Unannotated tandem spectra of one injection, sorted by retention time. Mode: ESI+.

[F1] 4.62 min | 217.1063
197.0083 10
198.9598 10
217.1035 100

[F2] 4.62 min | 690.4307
89.0613 49
103.0757 68
117.0897 71
133.0870 82
147.1009 45
160.1135 30
177.1148 44
213.1455 32
249.1723 32
357.1093 27
428.3890 27
494.4997 30
527.3145 28
541.3477 29
553.3073 30
687.9287 100
688.4307 31
688.9228 63

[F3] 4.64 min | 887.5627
284.1367 1
329.1161 1
365.2846 3
458.8037 1
468.0233 1
561.8163 1
615.2334 1
652.2598 1
659.1283 2
683.2503 2
698.4308 2
773.2739 1
818.7692 1
824.7025 2
828.3337 2
845.8015 2
883.6004 3
887.5532 100

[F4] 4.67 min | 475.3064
89.0631 24
103.0758 100
117.0897 38
133.0873 25
147.1017 36
161.1205 34
177.1131 11
191.1260 10
217.1282 11
224.1392 15
253.1554 16
311.1961 10
327.2027 11
337.2332 10
341.2236 11
407.2258 10
460.3290 19
475.3080 17

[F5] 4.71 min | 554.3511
89.0611 16
103.0755 100
104.0812 23
117.0906 86
131.0706 19
133.0857 92
147.1013 75
161.1169 35
177.1138 38
199.0890 17
205.1482 20
221.1396 16
266.1730 18
309.1902 16
323.2080 16
327.2056 17
499.3092 16
515.3177 15

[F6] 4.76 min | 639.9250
89.0600 55
104.0805 44
117.0918 75
133.0854 67
143.0594 52
147.1040 53
149.1090 55
161.1209 68
177.1154 94
179.1190 61
222.1593 48
268.1623 46
325.2227 45
447.2376 100
448.2520 56
552.0013 46
553.4216 47
587.3471 48

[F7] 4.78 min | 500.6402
87.0786 26
89.0592 74
103.0759 48
117.0885 100
131.0953 29
133.0870 48
147.1147 25
162.1120 32
187.1141 58
193.1595 32
195.1107 54
221.0768 37
290.1620 26
359.8787 32
451.4899 33
475.9346 27
479.2810 28
498.9843 25

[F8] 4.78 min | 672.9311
103.0763 94
117.1103 37
131.0889 43
133.0874 54
175.0721 37
253.1620 100
304.1353 44
403.2267 35
410.7683 48
424.8447 37
446.8228 45
457.0189 36
476.0513 35
493.8103 41
606.3781 36
610.3425 34
620.7463 37
670.9485 63

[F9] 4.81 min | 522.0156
89.0603 40
117.0899 58
133.0845 55
147.1034 53
177.1142 39
267.9434 37
303.0397 43
308.1712 37
342.8492 43
360.8667 44
396.8480 41
441.7664 50
445.2803 39
487.2507 38
498.4952 100
499.0118 43
507.5018 77
510.9795 42

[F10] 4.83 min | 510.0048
177.1110 25
231.1233 17
321.9430 21
404.4868 18
408.7426 17
433.9390 21
465.1133 22
481.2855 19
496.9258 25
498.4973 81
498.9920 20
506.2946 19
506.8076 50
507.3094 49
507.4937 100
508.0041 29
508.2974 21
510.0045 18

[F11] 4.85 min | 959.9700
137.0633 24
187.1501 13
249.0004 17
360.8877 14
592.9796 19
609.5179 16
650.1652 20
672.8720 19
695.2070 13
713.2111 15
726.3736 21
793.3173 13
841.6084 24
844.8825 18
917.9706 24
957.5178 13
957.8305 12
959.9630 100

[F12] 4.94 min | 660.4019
103.0761 26
117.0917 13
131.1090 5
147.1015 6
161.1181 8
177.1148 6
193.1449 5
283.1784 8
374.8076 5
380.8664 5
393.1933 6
401.1340 5
453.2709 6
620.2371 5
657.3682 6
657.9171 11
658.4145 12
660.3982 100

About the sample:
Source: Homo sapiens
Instrument: maXis
Preparation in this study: Skin swabbed with moist swab (50% ethanol), extracted in ethanol-water 1:1, internal standards sulfadimethoxine and sulfachloropyridazine; reverse phase C18, ESI positive, maXis QTOF.
Sample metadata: clinical group: healthy; method: C18 reverse phase, ESI positive, maXis; material: facial skin swab; extract: ethanol-water 1:1
Data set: Shiseido skin samples
Accession: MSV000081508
